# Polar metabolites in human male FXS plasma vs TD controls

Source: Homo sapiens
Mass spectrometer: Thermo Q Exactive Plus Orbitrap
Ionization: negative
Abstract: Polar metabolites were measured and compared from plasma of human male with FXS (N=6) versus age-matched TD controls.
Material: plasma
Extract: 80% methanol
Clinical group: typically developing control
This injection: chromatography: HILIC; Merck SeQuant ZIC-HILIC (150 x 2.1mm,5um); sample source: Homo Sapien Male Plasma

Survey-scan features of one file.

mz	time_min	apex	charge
209.934	15.01	7.1e4	-
172.949	15.03	8.9e4	-
133.051	15.06	5.9e5	-
115.014	15.06	8.3e4	-
175.954	15.10	6.6e4	-
94.976	15.15	1.5e5	-
89.036	15.22	6.5e4	-
232.976	15.32	7.8e4	-
133.051	15.37	5.6e5	-
155.036	15.37	8.8e4	-
97.003	15.37	8.6e4	-
220.084	15.37	7.7e4	-
115.029	15.37	7.7e4	-
149.054	15.37	7.4e4	-
215.093	15.37	7.2e4	-
94.950	15.42	6.4e4	-
172.949	15.44	9.3e4	-
133.051	15.47	6.1e5	-
79.029	15.47	9.0e4	-
117.045	15.47	8.0e4	-
122.071	15.47	7.0e4	-
132.038	15.47	6.8e4	-
94.976	15.56	1.6e5	-
104.024	15.59	8.3e4	-
141.030	15.63	8.9e4	-
79.029	15.63	6.6e4	-
133.051	15.66	5.2e5	-
155.035	15.66	9.1e4	-
170.046	15.66	8.3e4	-
155.045	15.66	7.6e4	-
144.019	15.66	7.3e4	-
212.057	15.66	6.9e4	-
182.046	15.66	6.9e4	-
192.077	15.66	6.8e4	-
215.093	15.66	6.6e4	-
115.029	15.66	6.6e4	-
640.836	15.69	6.5e4	-
94.976	15.71	1.5e5	-
172.949	15.73	8.8e4	-
76.003	15.76	1.3e5	-
